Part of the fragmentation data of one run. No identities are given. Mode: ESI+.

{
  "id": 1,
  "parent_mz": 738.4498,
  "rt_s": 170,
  "mz": [89.061, 133.087, 177.113, 195.123, 221.136, 239.149, 265.166, 283.177, 287.149, 327.206, 331.175, 371.228, 375.209, 415.261, 419.233, 459.278, 463.252, 503.314, 507.279, 547.335, 699.911, 707.926, 708.426, 721.420, 721.929, 729.933, 730.441, 738.448],
  "intensity": [189, 351, 163, 39, 56, 42, 39, 58, 62, 66, 76, 97, 46, 45, 55, 85, 47, 37, 41, 45, 47, 39, 147, 349, 78, 999, 316, 840]
}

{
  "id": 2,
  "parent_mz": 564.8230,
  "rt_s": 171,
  "mz": [87.045, 89.062, 133.087, 155.071, 217.103, 243.123, 261.133, 305.155, 349.183, 391.195, 393.210, 419.225, 437.237, 459.223, 477.234, 481.261, 521.248, 521.270, 525.288, 547.284, 549.291, 556.311, 556.812],
  "intensity": [72, 209, 213, 64, 100, 68, 187, 212, 287, 65, 490, 69, 670, 89, 84, 597, 81, 95, 405, 88, 88, 999, 140]
}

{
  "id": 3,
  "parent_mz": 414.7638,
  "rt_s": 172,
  "mz": [73.030, 80.056, 87.046, 89.061, 102.068, 124.082, 133.087, 134.092, 146.094, 155.101, 175.097, 177.113, 199.129, 221.137, 239.147, 406.248],
  "intensity": [286, 69, 131, 999, 97, 183, 955, 34, 71, 144, 48, 410, 109, 88, 55, 89]
}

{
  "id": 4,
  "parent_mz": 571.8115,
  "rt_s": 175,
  "mz": [89.060, 133.087, 155.069, 177.111, 217.107, 261.133, 305.157, 349.191, 363.177, 393.213, 437.238, 481.265, 525.291, 535.254, 563.301, 563.806, 565.272, 569.306, 569.355],
  "intensity": [427, 545, 183, 347, 162, 231, 225, 408, 192, 803, 857, 859, 731, 241, 999, 333, 168, 267, 169]
}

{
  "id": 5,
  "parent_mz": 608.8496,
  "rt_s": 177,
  "mz": [87.046, 89.061, 133.087, 155.071, 173.077, 177.112, 217.107, 243.125, 261.131, 287.153, 305.154, 349.187, 393.209, 437.236, 477.237, 479.250, 481.261, 482.274, 503.247, 525.291, 547.270, 549.288, 556.308, 565.285, 569.313, 591.342, 600.338, 600.838],
  "intensity": [57, 246, 229, 50, 49, 106, 101, 55, 203, 63, 229, 291, 432, 693, 95, 53, 801, 66, 73, 515, 56, 61, 80, 64, 202, 49, 999, 161]
}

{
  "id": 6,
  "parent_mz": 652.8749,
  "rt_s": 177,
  "mz": [89.061, 133.087, 177.112, 243.123, 261.132, 305.155, 331.177, 349.182, 375.200, 393.208, 437.237, 463.247, 481.263, 503.240, 521.265, 525.285, 547.272, 565.288, 569.313, 591.302, 609.303, 613.340, 622.350, 622.862, 635.324, 644.361, 644.859, 645.001],
  "intensity": [161, 257, 108, 99, 176, 264, 80, 339, 79, 393, 491, 96, 610, 70, 86, 451, 80, 107, 274, 69, 97, 171, 112, 73, 117, 999, 368, 69]
}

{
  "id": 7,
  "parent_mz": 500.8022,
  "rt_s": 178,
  "mz": [69.036, 87.046, 89.061, 99.043, 111.049, 122.070, 131.070, 133.087, 155.067, 173.077, 177.111, 221.138, 239.146, 263.143, 283.171, 285.161, 307.178, 329.195, 351.192, 371.221, 393.216, 437.228, 438.250, 481.257, 481.278, 483.280, 492.291, 500.796],
  "intensity": [161, 236, 921, 222, 106, 124, 102, 999, 118, 123, 452, 160, 116, 145, 166, 230, 222, 102, 141, 181, 242, 196, 118, 255, 113, 144, 210, 262]
}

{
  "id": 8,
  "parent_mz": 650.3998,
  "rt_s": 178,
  "mz": [87.046, 89.062, 133.086, 155.071, 177.113, 195.124, 199.097, 221.141, 239.149, 243.122, 283.176, 287.149, 327.202, 331.175, 371.229, 375.202, 415.254, 419.227, 459.280, 463.253, 503.308, 611.860, 620.369, 633.371, 633.873, 641.885, 642.383, 650.397],
  "intensity": [81, 470, 691, 85, 316, 87, 74, 94, 128, 91, 142, 102, 136, 110, 109, 126, 103, 103, 120, 83, 81, 99, 113, 767, 296, 999, 363, 639]
}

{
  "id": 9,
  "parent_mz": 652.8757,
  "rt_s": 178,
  "mz": [89.061, 133.085, 177.111, 199.095, 217.109, 243.121, 261.129, 305.158, 349.184, 393.210, 435.221, 437.237, 481.260, 482.253, 507.289, 521.249, 525.296, 565.276, 569.316, 609.291, 609.320, 613.319, 613.343, 622.354, 622.855, 637.338, 644.363, 644.861],
  "intensity": [200, 254, 138, 78, 97, 64, 209, 268, 288, 413, 95, 398, 684, 69, 95, 78, 375, 72, 326, 74, 71, 107, 248, 81, 83, 73, 999, 354]
}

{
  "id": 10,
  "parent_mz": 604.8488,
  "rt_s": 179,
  "mz": [87.046, 89.061, 103.041, 131.070, 133.086, 175.095, 177.112, 195.124, 199.095, 221.136, 239.144, 253.129, 257.097, 283.172, 287.149, 327.201, 331.174, 371.229, 415.250, 459.272, 463.261, 547.348, 564.385, 587.331, 591.349, 596.335, 596.833, 604.847],
  "intensity": [177, 789, 203, 129, 999, 140, 470, 154, 93, 112, 191, 128, 115, 131, 177, 236, 115, 277, 219, 99, 144, 108, 115, 112, 101, 550, 271, 646]
}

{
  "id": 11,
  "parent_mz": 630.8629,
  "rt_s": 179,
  "mz": [87.045, 89.061, 133.086, 177.113, 217.104, 261.129, 305.158, 331.178, 349.183, 375.200, 393.209, 437.235, 459.248, 463.252, 481.261, 482.263, 521.262, 523.270, 525.289, 526.283, 547.269, 565.279, 569.314, 591.287, 609.312, 613.347, 622.351, 622.850],
  "intensity": [45, 188, 240, 109, 62, 157, 203, 55, 283, 72, 433, 535, 46, 67, 556, 65, 89, 43, 470, 45, 95, 78, 318, 50, 103, 123, 999, 310]
}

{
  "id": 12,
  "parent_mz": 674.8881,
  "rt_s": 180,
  "mz": [89.060, 133.087, 177.112, 217.104, 261.136, 305.159, 349.182, 393.208, 419.231, 437.233, 438.245, 477.234, 481.264, 482.265, 521.253, 525.288, 526.289, 565.306, 569.318, 609.309, 613.337, 635.316, 644.365, 644.871, 653.331, 657.368, 666.375, 666.873],
  "intensity": [161, 232, 129, 106, 100, 180, 263, 357, 99, 432, 61, 75, 397, 105, 63, 513, 85, 67, 263, 71, 174, 79, 72, 82, 69, 66, 999, 380]
}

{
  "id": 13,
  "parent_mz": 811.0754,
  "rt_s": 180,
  "mz": [253.131, 337.219, 349.190, 365.221, 406.147, 406.214, 434.281, 446.726, 462.272, 463.270, 503.195, 519.296, 523.763, 524.268, 616.341, 640.324, 641.308, 676.028, 676.361, 676.696, 705.868, 719.708, 754.316, 782.904, 783.411, 794.404, 795.388, 811.081],
  "intensity": [100, 100, 85, 87, 115, 124, 130, 253, 258, 74, 110, 172, 385, 119, 171, 117, 130, 999, 348, 294, 107, 81, 79, 479, 221, 209, 263, 331]
}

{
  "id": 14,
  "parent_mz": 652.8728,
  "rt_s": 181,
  "mz": [89.060, 133.086, 177.113, 217.105, 243.124, 261.132, 287.149, 305.158, 331.175, 349.185, 393.210, 437.236, 477.237, 481.265, 503.255, 523.274, 525.289, 526.307, 551.308, 569.317, 570.311, 573.289, 609.308, 613.347, 637.348, 644.362, 644.868, 652.864],
  "intensity": [164, 186, 96, 47, 55, 110, 56, 170, 44, 211, 257, 365, 46, 444, 45, 35, 378, 46, 36, 288, 35, 40, 85, 118, 42, 796, 313, 999]
}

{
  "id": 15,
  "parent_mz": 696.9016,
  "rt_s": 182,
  "mz": [89.060, 133.086, 177.113, 243.123, 261.133, 305.159, 349.190, 393.210, 419.225, 437.236, 481.260, 482.267, 507.286, 525.291, 526.287, 547.289, 569.309, 591.318, 595.350, 609.315, 613.329, 613.353, 653.331, 657.372, 666.879, 688.392, 688.886, 696.893],
  "intensity": [127, 137, 69, 38, 79, 137, 125, 175, 40, 176, 371, 60, 44, 309, 38, 75, 237, 52, 39, 66, 87, 125, 69, 59, 84, 685, 285, 999]
}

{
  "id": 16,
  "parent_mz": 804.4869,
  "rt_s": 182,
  "mz": [89.061, 133.087, 177.112, 221.142, 265.162, 269.136, 283.179, 309.195, 327.199, 371.231, 375.198, 415.252, 432.279, 459.285, 463.247, 503.311, 520.329, 547.330, 608.384, 774.462, 787.428, 787.471, 787.972, 795.974, 796.474, 796.983, 797.625, 804.490],
  "intensity": [116, 211, 124, 45, 28, 33, 42, 31, 56, 49, 41, 31, 34, 40, 31, 45, 33, 72, 30, 82, 40, 151, 58, 659, 292, 37, 36, 999]
}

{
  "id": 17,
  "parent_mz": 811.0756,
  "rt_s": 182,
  "mz": [252.135, 253.128, 337.228, 349.187, 365.219, 406.148, 434.277, 446.725, 462.273, 491.297, 503.197, 519.295, 523.762, 524.264, 544.265, 616.350, 640.317, 641.322, 676.026, 676.364, 676.694, 705.878, 782.909, 783.411, 794.395, 795.355, 795.397, 811.076],
  "intensity": [87, 86, 92, 102, 92, 123, 197, 214, 244, 84, 113, 162, 415, 100, 70, 159, 85, 163, 999, 515, 202, 74, 582, 249, 93, 95, 258, 317]
}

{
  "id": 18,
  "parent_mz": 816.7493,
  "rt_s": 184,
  "mz": [253.129, 264.136, 292.129, 337.226, 365.219, 406.207, 423.171, 434.280, 446.729, 462.270, 491.299, 519.297, 523.763, 616.346, 640.324, 641.316, 676.027, 676.365, 698.341, 705.874, 782.908, 783.411, 794.397, 795.392, 810.746, 811.078, 811.410, 816.750],
  "intensity": [97, 117, 170, 102, 87, 130, 264, 154, 184, 228, 115, 186, 342, 117, 102, 176, 347, 141, 116, 108, 391, 160, 180, 290, 316, 280, 177, 999]
}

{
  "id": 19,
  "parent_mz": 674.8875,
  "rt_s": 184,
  "mz": [89.060, 133.086, 177.113, 217.107, 261.131, 305.157, 349.185, 375.207, 393.213, 419.246, 433.206, 437.234, 438.238, 481.260, 525.289, 526.293, 547.293, 565.278, 569.315, 609.307, 613.341, 635.336, 653.339, 657.346, 657.370, 666.375, 666.873, 674.879],
  "intensity": [121, 182, 93, 36, 96, 174, 241, 48, 260, 38, 37, 325, 33, 420, 398, 45, 55, 51, 308, 37, 204, 51, 77, 35, 65, 793, 262, 999]
}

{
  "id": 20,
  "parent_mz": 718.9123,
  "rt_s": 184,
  "mz": [89.060, 133.086, 177.111, 261.130, 305.159, 331.181, 349.183, 393.212, 437.233, 481.264, 525.286, 569.312, 570.303, 591.327, 613.342, 635.322, 653.357, 657.369, 666.875, 688.886, 697.355, 697.382, 701.397, 701.903, 710.401, 710.898, 711.396, 718.908],
  "intensity": [104, 130, 69, 61, 96, 31, 92, 174, 171, 223, 224, 200, 39, 32, 127, 30, 40, 45, 31, 45, 62, 33, 35, 36, 659, 302, 38, 999]
}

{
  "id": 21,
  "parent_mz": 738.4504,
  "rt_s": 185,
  "mz": [87.046, 89.062, 133.087, 175.098, 177.113, 221.140, 239.150, 243.122, 283.176, 287.150, 327.203, 331.176, 371.230, 375.200, 415.254, 419.231, 459.280, 463.256, 503.311, 507.283, 551.305, 677.395, 708.418, 721.423, 721.924, 729.936, 730.437, 738.448],
  "intensity": [57, 280, 476, 45, 237, 76, 68, 54, 104, 56, 115, 67, 109, 92, 104, 97, 76, 83, 72, 75, 59, 42, 78, 427, 141, 888, 328, 999]
}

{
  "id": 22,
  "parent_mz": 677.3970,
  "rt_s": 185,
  "mz": [87.046, 89.061, 111.045, 133.086, 137.059, 155.073, 175.097, 177.112, 195.122, 199.096, 221.138, 239.149, 243.124, 265.166, 283.176, 287.151, 327.202, 331.178, 371.229, 375.203, 415.255, 419.229, 459.280, 463.252, 503.301, 507.282, 655.389, 677.387],
  "intensity": [44, 269, 28, 363, 28, 38, 40, 180, 29, 26, 53, 49, 46, 28, 65, 42, 78, 48, 61, 53, 50, 51, 58, 49, 48, 47, 32, 999]
}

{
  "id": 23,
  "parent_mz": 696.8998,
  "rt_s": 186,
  "mz": [89.061, 133.087, 177.111, 217.108, 261.127, 287.151, 305.156, 331.175, 349.186, 375.207, 393.212, 419.237, 437.236, 481.261, 482.269, 525.287, 551.305, 569.314, 609.313, 613.344, 614.330, 653.331, 657.357, 657.386, 666.382, 688.388, 688.893, 696.892],
  "intensity": [96, 149, 56, 42, 46, 36, 91, 38, 160, 34, 215, 41, 211, 315, 39, 378, 34, 264, 41, 156, 36, 34, 41, 55, 43, 717, 267, 999]
}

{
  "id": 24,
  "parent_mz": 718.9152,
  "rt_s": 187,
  "mz": [89.062, 133.086, 177.113, 217.105, 261.132, 287.149, 305.158, 349.181, 393.212, 437.237, 481.261, 482.267, 525.287, 565.293, 569.311, 570.316, 591.308, 609.308, 613.342, 653.321, 657.364, 666.377, 688.892, 697.362, 710.400, 710.905, 711.398, 718.910],
  "intensity": [67, 94, 61, 27, 56, 25, 82, 59, 113, 140, 191, 28, 230, 29, 175, 32, 24, 30, 108, 24, 70, 30, 32, 29, 642, 221, 29, 999]
}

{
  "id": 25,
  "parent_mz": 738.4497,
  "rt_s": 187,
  "mz": [89.061, 133.087, 155.071, 177.112, 195.122, 221.140, 239.149, 243.126, 283.175, 287.150, 327.202, 331.177, 371.233, 375.206, 415.253, 419.226, 459.283, 463.254, 503.307, 507.286, 699.909, 707.926, 708.424, 721.422, 721.930, 729.938, 730.440, 738.452],
  "intensity": [252, 407, 45, 237, 49, 67, 73, 44, 95, 60, 81, 64, 78, 66, 78, 46, 58, 51, 58, 50, 55, 41, 136, 436, 169, 999, 441, 854]
}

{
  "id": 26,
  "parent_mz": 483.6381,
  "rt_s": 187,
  "mz": [73.031, 87.046, 89.061, 111.046, 113.060, 131.072, 133.087, 137.059, 151.097, 155.073, 175.096, 177.112, 195.125, 199.098, 221.141, 239.147, 243.121, 265.167, 283.177, 287.154, 327.198, 371.231, 375.205, 415.254, 419.222, 459.277, 463.250, 466.946],
  "intensity": [63, 174, 922, 72, 66, 74, 999, 78, 56, 62, 102, 363, 87, 76, 98, 163, 89, 66, 157, 87, 197, 155, 83, 122, 79, 166, 53, 69]
}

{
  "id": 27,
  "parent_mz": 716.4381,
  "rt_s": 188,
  "mz": [87.045, 89.061, 133.086, 175.098, 177.112, 195.123, 221.139, 239.150, 265.163, 283.177, 287.150, 327.202, 331.173, 371.228, 375.201, 415.259, 419.225, 459.281, 463.256, 476.311, 503.308, 520.334, 547.329, 699.410, 699.915, 707.923, 708.424, 716.435],
  "intensity": [49, 286, 484, 49, 272, 51, 71, 87, 52, 112, 63, 118, 70, 126, 75, 100, 74, 95, 54, 50, 85, 48, 53, 467, 159, 999, 450, 818]
}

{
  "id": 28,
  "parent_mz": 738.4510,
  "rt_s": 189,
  "mz": [87.045, 89.061, 133.086, 175.097, 177.112, 221.139, 239.149, 243.121, 265.165, 283.176, 287.153, 327.201, 331.177, 371.229, 375.203, 415.256, 419.230, 459.280, 463.250, 503.309, 564.365, 608.385, 708.425, 721.423, 721.925, 729.937, 730.439, 738.451],
  "intensity": [47, 273, 460, 38, 248, 72, 81, 44, 38, 90, 51, 97, 66, 91, 77, 83, 78, 85, 50, 65, 38, 38, 47, 447, 166, 999, 447, 908]
}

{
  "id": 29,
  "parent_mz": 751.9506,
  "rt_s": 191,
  "mz": [87.047, 89.061, 133.086, 155.070, 175.098, 177.113, 221.139, 239.151, 283.174, 287.150, 327.200, 331.173, 371.227, 375.203, 415.260, 459.284, 463.262, 503.315, 507.281, 520.341, 547.331, 551.316, 591.353, 721.430, 721.914, 743.438, 743.941, 751.951],
  "intensity": [44, 215, 388, 36, 52, 234, 67, 70, 115, 53, 106, 71, 100, 69, 107, 73, 95, 111, 68, 34, 34, 36, 49, 49, 71, 325, 155, 999]
}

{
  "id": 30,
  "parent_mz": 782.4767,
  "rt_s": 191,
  "mz": [87.044, 89.061, 133.086, 175.097, 177.112, 221.139, 239.150, 283.175, 287.150, 327.202, 331.176, 371.227, 375.200, 415.254, 419.233, 459.285, 463.253, 503.305, 547.328, 551.310, 591.363, 595.333, 752.450, 765.448, 765.953, 773.966, 774.466, 782.478],
  "intensity": [41, 220, 377, 40, 195, 57, 48, 63, 47, 74, 50, 71, 56, 74, 60, 67, 57, 55, 49, 40, 37, 40, 98, 306, 84, 892, 355, 999]
}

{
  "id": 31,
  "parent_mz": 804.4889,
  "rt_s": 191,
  "mz": [89.061, 133.086, 177.112, 221.135, 239.149, 283.176, 287.148, 327.204, 331.173, 371.230, 375.201, 415.259, 419.229, 459.278, 463.254, 503.309, 507.275, 547.337, 595.334, 765.452, 773.960, 774.459, 774.960, 787.460, 787.958, 795.974, 796.475, 804.486],
  "intensity": [160, 312, 181, 52, 35, 50, 37, 64, 28, 61, 45, 46, 39, 58, 54, 27, 33, 32, 30, 32, 32, 144, 37, 203, 94, 827, 329, 999]
}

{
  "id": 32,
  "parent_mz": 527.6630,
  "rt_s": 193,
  "mz": [73.030, 87.047, 89.062, 111.048, 113.062, 131.070, 133.087, 137.061, 155.070, 175.097, 177.112, 195.123, 199.095, 219.123, 221.140, 239.148, 243.123, 283.177, 287.147, 327.201, 331.178, 371.228, 415.253, 459.277, 503.305, 510.971, 516.313, 520.321],
  "intensity": [54, 176, 756, 60, 47, 89, 999, 63, 63, 83, 448, 131, 55, 54, 128, 136, 67, 200, 57, 174, 95, 156, 247, 289, 137, 80, 195, 58]
}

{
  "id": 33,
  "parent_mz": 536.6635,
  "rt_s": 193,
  "mz": [87.046, 89.061, 131.071, 133.087, 134.088, 137.060, 147.066, 155.071, 177.112, 181.086, 195.123, 221.137, 239.147, 265.021, 281.054, 282.050, 283.177, 326.963, 327.198, 327.966, 331.175, 371.223, 415.260, 459.291, 504.108, 520.340, 525.319, 530.990],
  "intensity": [164, 722, 71, 999, 82, 110, 122, 90, 435, 70, 104, 185, 109, 88, 521, 231, 119, 118, 119, 90, 120, 104, 241, 159, 118, 71, 105, 124]
}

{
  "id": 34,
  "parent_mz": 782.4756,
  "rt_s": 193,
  "mz": [89.061, 133.086, 175.097, 177.112, 221.139, 239.148, 283.177, 287.146, 327.200, 331.176, 371.227, 375.201, 415.254, 419.227, 459.280, 463.258, 503.300, 507.284, 547.335, 551.310, 564.360, 591.355, 752.458, 765.448, 765.953, 773.964, 774.462, 782.478],
  "intensity": [174, 346, 35, 183, 55, 42, 56, 35, 72, 48, 75, 59, 81, 61, 64, 65, 69, 55, 46, 39, 44, 56, 42, 202, 85, 763, 355, 999]
}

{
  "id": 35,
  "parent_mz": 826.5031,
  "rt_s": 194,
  "mz": [89.061, 133.087, 177.112, 221.139, 283.175, 327.206, 371.229, 415.254, 446.728, 459.275, 463.255, 503.305, 507.287, 523.766, 524.261, 639.326, 640.333, 641.311, 676.030, 676.366, 782.893, 795.396, 796.472, 809.472, 809.975, 817.989, 818.489, 826.503],
  "intensity": [126, 243, 119, 46, 43, 46, 35, 35, 47, 39, 46, 39, 38, 75, 48, 50, 34, 38, 61, 40, 35, 59, 93, 169, 87, 729, 339, 999]
}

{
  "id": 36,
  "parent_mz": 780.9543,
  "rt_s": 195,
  "mz": [89.062, 103.044, 133.087, 175.089, 177.113, 195.119, 221.137, 239.155, 267.181, 283.178, 327.203, 349.180, 371.217, 411.230, 415.252, 432.272, 437.240, 459.273, 477.224, 503.301, 504.306, 507.282, 569.319, 636.381, 698.348, 772.444, 775.122, 780.949],
  "intensity": [244, 90, 426, 68, 286, 95, 172, 79, 83, 199, 153, 119, 114, 129, 86, 106, 124, 118, 74, 95, 76, 143, 81, 85, 67, 216, 71, 999]
}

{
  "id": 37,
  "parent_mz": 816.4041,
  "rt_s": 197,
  "mz": [133.086, 253.135, 349.186, 406.148, 406.218, 434.277, 446.724, 462.271, 523.767, 524.266, 531.762, 532.255, 544.273, 616.349, 632.337, 640.326, 641.317, 658.333, 676.381, 681.363, 681.701, 682.031, 790.908, 791.412, 791.897, 794.395, 795.397, 816.415],
  "intensity": [104, 150, 103, 108, 104, 238, 257, 307, 234, 99, 285, 96, 98, 184, 123, 119, 176, 132, 105, 999, 576, 317, 774, 223, 130, 168, 279, 696]
}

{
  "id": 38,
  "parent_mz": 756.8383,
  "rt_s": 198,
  "mz": [89.062, 133.087, 177.114, 230.077, 243.134, 247.130, 283.175, 305.158, 327.203, 343.167, 352.152, 371.224, 375.145, 412.155, 432.215, 437.235, 458.190, 525.293, 561.239, 561.259, 674.270, 674.326, 674.349, 692.248, 692.270, 747.826, 747.854, 751.447],
  "intensity": [498, 999, 746, 418, 318, 525, 301, 268, 400, 605, 287, 393, 330, 518, 785, 391, 291, 410, 629, 669, 574, 331, 630, 269, 313, 423, 279, 280]
}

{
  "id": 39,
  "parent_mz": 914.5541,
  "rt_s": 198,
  "mz": [89.061, 133.087, 177.114, 219.125, 221.141, 239.150, 265.165, 300.205, 309.191, 327.197, 371.223, 373.200, 415.252, 419.227, 463.247, 489.279, 503.308, 507.287, 520.338, 549.306, 696.417, 720.942, 884.539, 897.522, 898.027, 906.040, 906.548, 914.554],
  "intensity": [47, 98, 55, 16, 17, 18, 28, 24, 29, 20, 26, 22, 24, 20, 17, 17, 36, 20, 15, 18, 15, 20, 51, 59, 16, 326, 126, 999]
}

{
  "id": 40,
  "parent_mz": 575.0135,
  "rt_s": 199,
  "mz": [87.044, 89.062, 90.065, 90.120, 133.086, 137.058, 177.112, 219.124, 221.139, 239.151, 283.178, 327.194, 331.168, 375.196, 393.214, 394.226, 415.252, 437.237, 459.288, 481.260, 503.331, 504.305, 525.283, 525.313, 526.305, 553.280, 569.306, 569.328],
  "intensity": [154, 645, 74, 101, 999, 94, 441, 68, 151, 143, 218, 110, 83, 148, 76, 76, 220, 135, 245, 226, 85, 103, 87, 79, 122, 72, 166, 284]
}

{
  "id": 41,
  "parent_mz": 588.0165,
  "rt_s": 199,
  "mz": [87.047, 89.061, 131.070, 133.086, 177.112, 262.128, 287.149, 305.152, 349.186, 371.232, 372.217, 393.211, 435.227, 437.222, 437.243, 463.252, 481.256, 482.286, 523.273, 525.292, 526.291, 569.316, 569.351, 570.291, 576.672, 577.008, 582.347, 582.667],
  "intensity": [130, 566, 110, 527, 322, 102, 102, 162, 206, 111, 122, 343, 120, 208, 220, 124, 741, 113, 151, 999, 112, 676, 140, 110, 251, 99, 230, 187]
}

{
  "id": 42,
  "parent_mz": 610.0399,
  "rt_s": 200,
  "mz": [73.048, 87.046, 89.061, 133.087, 147.066, 177.111, 221.084, 221.143, 239.146, 265.173, 266.999, 281.052, 283.166, 327.203, 355.070, 371.106, 371.225, 400.983, 415.027, 415.255, 459.269, 481.266, 503.308, 547.347, 598.691, 604.360, 604.707, 610.047],
  "intensity": [55, 78, 275, 359, 60, 226, 234, 68, 46, 45, 390, 291, 53, 146, 999, 60, 88, 204, 74, 114, 83, 51, 69, 95, 47, 73, 67, 70]
}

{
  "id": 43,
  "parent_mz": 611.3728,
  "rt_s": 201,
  "mz": [73.046, 89.061, 133.085, 147.064, 148.068, 175.097, 177.113, 221.085, 222.085, 248.991, 266.998, 268.000, 281.050, 282.057, 283.175, 326.964, 328.212, 355.070, 356.074, 357.060, 375.201, 400.991, 401.982, 415.032, 416.041, 437.235, 569.322, 578.140],
  "intensity": [103, 342, 417, 94, 64, 79, 262, 263, 138, 70, 451, 282, 470, 156, 62, 162, 107, 640, 999, 98, 72, 111, 216, 136, 93, 155, 239, 107]
}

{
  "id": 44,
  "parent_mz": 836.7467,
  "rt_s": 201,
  "mz": [133.087, 169.097, 258.145, 356.155, 357.143, 371.223, 415.259, 426.234, 459.280, 470.223, 487.248, 581.301, 616.270, 652.311, 683.354, 706.872, 750.374, 750.887, 806.926, 807.059, 807.391, 815.405, 816.723, 830.743, 831.075, 831.411, 834.101, 836.743],
  "intensity": [18, 26, 92, 31, 23, 16, 15, 59, 15, 18, 25, 21, 14, 17, 18, 17, 51, 17, 25, 14, 16, 28, 17, 97, 72, 42, 24, 999]
}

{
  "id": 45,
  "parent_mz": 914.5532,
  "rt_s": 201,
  "mz": [89.061, 133.086, 177.114, 243.132, 265.169, 283.177, 371.223, 415.242, 419.233, 459.286, 503.303, 507.267, 520.342, 547.313, 591.367, 608.373, 639.355, 652.412, 786.967, 884.554, 897.493, 897.515, 897.538, 898.043, 906.043, 906.078, 906.536, 914.551],
  "intensity": [52, 120, 80, 18, 32, 27, 47, 42, 19, 24, 23, 47, 39, 62, 28, 61, 24, 58, 16, 23, 34, 17, 62, 68, 374, 17, 114, 999]
}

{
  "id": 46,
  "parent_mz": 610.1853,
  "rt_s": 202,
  "mz": [73.048, 87.046, 89.061, 133.085, 147.064, 175.094, 177.113, 221.084, 265.020, 266.999, 281.052, 287.148, 326.962, 355.071, 356.822, 400.985, 415.041, 459.275, 489.048, 495.231, 547.328, 577.117, 610.187],
  "intensity": [47, 47, 74, 143, 84, 30, 62, 191, 41, 319, 287, 35, 96, 999, 52, 154, 60, 54, 58, 46, 48, 33, 453]
}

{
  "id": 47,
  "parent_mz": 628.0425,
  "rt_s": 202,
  "mz": [70.067, 87.047, 89.060, 133.085, 155.069, 177.112, 184.072, 195.112, 221.133, 239.150, 283.174, 327.195, 371.225, 415.257, 416.214, 459.287, 470.226, 483.514, 523.300, 525.300, 545.300, 547.308, 547.345, 572.330, 595.344, 609.300, 613.370, 628.048],
  "intensity": [106, 305, 917, 999, 166, 496, 208, 111, 119, 257, 403, 144, 205, 352, 109, 143, 115, 117, 122, 244, 124, 187, 125, 286, 130, 164, 198, 417]
}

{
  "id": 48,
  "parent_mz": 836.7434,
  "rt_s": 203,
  "mz": [133.087, 159.073, 169.097, 258.146, 356.150, 357.135, 426.235, 441.237, 469.241, 652.331, 674.350, 683.387, 714.278, 718.388, 739.390, 747.859, 750.381, 750.894, 783.388, 784.064, 800.388, 806.929, 807.414, 815.741, 830.740, 831.073, 831.410, 836.745],
  "intensity": [17, 15, 27, 95, 20, 15, 41, 17, 18, 23, 20, 17, 14, 14, 14, 17, 48, 23, 19, 17, 29, 32, 21, 24, 82, 42, 53, 999]
}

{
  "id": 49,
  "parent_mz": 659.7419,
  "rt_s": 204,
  "mz": [89.061, 131.066, 133.086, 155.070, 177.113, 221.136, 327.205, 349.187, 371.232, 397.231, 415.256, 437.233, 459.287, 481.260, 482.240, 520.320, 547.328, 551.305, 569.314, 591.367, 613.346, 635.394, 648.390, 652.432, 654.066, 654.397, 657.372, 659.743],
  "intensity": [604, 122, 999, 207, 508, 196, 136, 159, 138, 136, 139, 171, 131, 195, 120, 124, 175, 160, 182, 182, 228, 241, 266, 157, 480, 425, 297, 293]
}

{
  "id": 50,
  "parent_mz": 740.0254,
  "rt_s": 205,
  "mz": [70.068, 89.062, 116.071, 133.085, 159.096, 181.100, 227.105, 249.127, 288.135, 294.182, 312.191, 340.181, 342.129, 353.137, 399.158, 413.233, 441.223, 441.241, 486.183, 542.296, 556.283, 565.269, 613.333, 615.231, 643.332, 657.341, 734.358, 740.025],
  "intensity": [366, 783, 833, 390, 360, 451, 418, 357, 565, 577, 431, 482, 572, 335, 428, 604, 607, 999, 472, 844, 561, 509, 530, 413, 455, 366, 967, 679]
}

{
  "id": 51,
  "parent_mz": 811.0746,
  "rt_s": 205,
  "mz": [253.130, 337.223, 349.186, 365.221, 406.143, 406.210, 434.275, 446.726, 462.273, 491.300, 503.194, 519.293, 523.761, 524.268, 616.350, 640.315, 641.317, 676.029, 676.363, 676.695, 698.335, 705.866, 782.907, 783.407, 783.912, 794.395, 795.388, 811.071],
  "intensity": [96, 87, 98, 92, 111, 102, 185, 282, 317, 100, 110, 194, 561, 121, 180, 91, 167, 999, 398, 238, 83, 83, 744, 260, 78, 177, 354, 574]
}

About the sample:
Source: Homo sapiens
MS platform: Q-Tof Premier
Study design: Serum metabolomics of human samples analysed by LC-MS on a Q-Tof Premier.
Material: serum
Method: Q-Tof Premier
Project: serum metabolomics
Tags: serum, metabolomics
Repository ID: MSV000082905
